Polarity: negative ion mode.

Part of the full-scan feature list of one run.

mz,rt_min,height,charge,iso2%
116.927,0.34,1.9e1,-,-
160.896,0.34,7.1e0,-,-
420.796,0.34,4.1e0,-,-
164.892,0.35,3.6e0,-,-
182.902,0.35,3.0e0,-,-
180.901,0.36,6.1e0,-,-
496.737,0.40,2.0e0,-,-
137.011,0.41,4.5e1,-,-
146.940,0.41,1.9e1,-,-
159.898,0.41,7.1e0,-,-
161.892,0.41,6.1e0,-,-
210.951,0.41,5.1e0,-,-
129.934,0.41,3.0e0,-,-
173.872,0.41,1.8e1,-,-
178.982,0.42,1.0e1,-,-
162.982,0.43,1.7e1,-,-
101.943,0.43,4.1e0,-,-
116.927,0.44,2.1e1,-,-
142.946,0.44,4.1e0,-,-
129.880,0.44,3.0e0,-,-
134.866,0.45,8.3e0,-,-
115.923,0.45,6.1e0,-,-
134.987,0.46,1.3e1,-,-
172.870,0.46,4.1e0,-,-
129.880,0.47,3.0e0,-,-
178.975,0.48,1.6e1,-,-
164.899,0.48,3.0e0,-,-
183.015,0.49,1.6e1,-,-
159.894,0.49,8.1e0,-,-
118.946,0.49,5.1e0,-,-
118.996,0.50,1.4e1,-,-
173.860,0.50,6.1e0,-,-
180.897,0.50,4.9e0,-,-
218.866,0.51,1.3e1,1,-
160.894,0.51,5.1e0,-,-
570.713,0.51,2.0e0,-,-
144.945,0.52,4.1e0,-,-
146.881,0.52,2.0e0,-,-
174.877,0.54,5.9e0,-,-
116.930,0.55,1.9e1,-,-
496.716,0.57,5.1e0,-,-
146.881,0.57,2.0e0,-,-
190.929,0.57,1.7e1,-,-
160.900,0.57,7.8e0,-,-
469.766,0.57,6.1e0,-,-
178.843,0.57,5.1e0,-,-
115.915,0.57,5.1e0,-,-
270.864,0.58,2.2e0,-,-
146.937,0.59,2.0e1,-,-
117.932,0.59,6.1e0,-,-
112.988,0.60,4.1e0,-,-
105.933,0.61,4.1e0,-,-
210.946,0.62,8.1e0,-,-
180.903,0.62,5.0e0,-,-
180.973,0.62,4.1e0,-,-
118.954,0.63,3.0e0,-,-
103.921,0.63,1.2e1,-,-
116.924,0.64,1.4e1,-,-
146.888,0.65,7.1e0,-,-
115.930,0.65,4.1e0,-,-
134.984,0.66,1.6e1,-,-
159.896,0.68,6.2e0,-,-
427.925,0.71,3.2e1,-,-
198.959,0.71,2.3e1,-,-
544.861,0.71,2.2e1,-,-
764.820,0.72,4.6e1,-,-
973.820,0.72,4.2e1,-,-
102.987,0.72,3.8e1,-,-
846.847,0.72,3.6e1,-,-
1006.770,0.72,3.5e1,-,-
420.894,0.72,2.9e1,-,-
663.816,0.72,1.7e1,-,-
914.782,0.72,1.0e1,-,-
991.795,0.73,3.8e1,-,-
1074.829,0.73,2.1e1,-,-
549.845,0.73,1.7e1,-,-
175.968,0.73,1.6e1,-,-
957.841,0.74,1.8e1,-,-
355.091,0.85,3.4e1,-,-
124.985,0.86,3.3e1,-,-
367.105,0.88,4.5e1,-,-
377.077,0.90,1.7e1,-,-
587.026,0.91,1.7e1,-,-
149.911,0.91,1.1e1,-,-
299.028,0.91,4.0e1,-,-
207.052,0.91,3.0e1,-,-
161.043,0.95,4.1e1,-,-
101.025,0.95,4.0e1,-,-
129.020,0.95,3.4e1,-,-
971.035,0.95,2.4e1,-,-
195.907,0.96,2.4e1,-,-
906.020,0.98,2.8e1,-,-
461.977,0.99,3.2e1,-,-
697.836,0.99,2.7e1,-,-
795.816,1.00,3.3e1,-,-
614.958,1.00,2.2e1,-,-
950.972,1.01,3.3e1,-,-
224.810,1.01,3.7e1,-,-
726.888,1.01,2.3e1,-,-
604.037,1.02,3.5e1,-,-
368.824,1.02,3.2e1,-,-
226.806,1.02,2.8e1,-,-
507.990,1.02,2.3e1,-,-
660.896,1.02,2.0e1,-,-
636.877,1.02,1.5e1,-,-
821.961,1.02,1.1e1,-,-
143.000,1.03,3.8e1,-,-
394.940,1.03,1.7e1,-,-
286.806,1.04,3.7e1,-,-
1002.000,1.04,2.1e1,-,-
384.783,1.04,2.0e1,-,-
520.689,1.04,1.2e1,-,-
617.948,1.05,2.8e1,-,-
173.007,1.05,2.5e1,-,-
568.036,1.05,1.5e1,-,-
145.011,1.05,1.3e1,-,-
482.752,1.05,9.1e0,-,-
601.136,1.07,2.1e1,-,-
422.020,1.07,1.8e1,-,-
438.031,1.07,1.3e1,-,-
612.947,1.07,2.6e1,-,-
248.852,1.08,3.3e1,-,-
173.011,1.08,2.3e1,-,-
134.867,1.08,1.5e1,-,-
621.930,1.08,8.1e0,-,-
715.940,1.09,9.4e0,-,-
402.968,1.09,5.1e0,-,-
112.989,1.11,2.2e1,-,-
195.034,1.11,1.6e1,-,-
576.880,1.11,1.5e1,-,-
129.019,1.11,1.2e1,-,-
127.051,1.11,7.1e0,-,-
142.997,1.12,3.9e1,-,-
322.863,1.12,1.4e1,-,-
829.993,1.12,7.1e0,-,-
116.926,1.12,1.4e1,-,-
819.041,1.12,1.1e1,-,-
113.025,1.12,7.4e0,-,-
950.946,1.13,2.8e1,-,-
601.130,1.16,3.0e1,-,-
624.906,1.16,9.1e0,-,-
436.047,1.17,4.4e1,-,-
112.986,1.18,1.5e1,-,-
459.947,1.18,8.1e0,-,-
117.019,1.18,5.2e0,-,-
244.940,1.18,5.1e0,-,-
1084.162,1.18,2.5e1,-,-
488.997,1.18,1.9e1,-,-
210.093,1.18,1.4e1,-,-
734.087,1.18,1.4e1,-,-
324.909,1.18,7.1e0,-,-
735.060,1.19,1.9e1,-,-
567.058,1.19,1.2e1,-,-
183.018,1.19,1.1e1,-,-
186.858,1.19,9.8e0,-,-
183.014,1.20,2.1e1,-,-
248.848,1.20,1.9e1,-,-
404.052,1.20,1.4e1,-,-
177.033,1.20,7.1e0,-,-
457.968,1.21,3.5e1,-,-
1087.193,1.21,4.1e0,-,-
323.031,1.22,2.4e1,-,-
308.072,1.22,2.0e1,-,-
800.033,1.22,8.3e0,-,-
832.005,1.22,8.1e0,-,-
142.999,1.23,3.6e1,-,-
751.023,1.23,1.2e1,-,-
1084.187,1.23,2.4e1,-,-
566.045,1.23,2.3e1,-,-
604.032,1.23,2.2e1,-,-
617.973,1.23,1.7e1,-,-
618.971,1.23,1.4e1,-,-
129.022,1.23,8.0e0,-,-
422.032,1.24,1.6e1,-,-
339.904,1.24,8.1e0,-,-
586.067,1.24,6.1e0,-,-
254.081,1.25,2.4e1,-,-
576.873,1.25,1.5e1,-,-
503.161,1.26,2.3e1,-,-
538.928,1.28,2.1e1,-,-
230.857,1.28,5.1e0,-,-
748.034,1.29,1.8e1,-,-
561.916,1.29,1.5e1,-,-
179.056,1.29,1.1e1,-,-
921.967,1.29,5.1e0,-,-
338.054,1.29,1.5e1,-,-
163.058,1.30,1.9e1,-,-
192.001,1.30,8.0e0,-,-
524.932,1.31,1.2e1,-,-
503.153,1.32,2.4e1,-,-
892.187,1.32,1.9e1,-,-
286.807,1.32,1.3e1,-,-
567.041,1.32,1.2e1,-,-
469.988,1.32,1.0e1,-,-
486.946,1.33,2.7e1,-,-
135.970,1.34,3.0e1,-,-
747.060,1.34,2.3e1,-,-
210.008,1.34,1.5e1,-,-
183.019,1.34,1.2e1,-,-
839.014,1.34,1.1e1,-,-
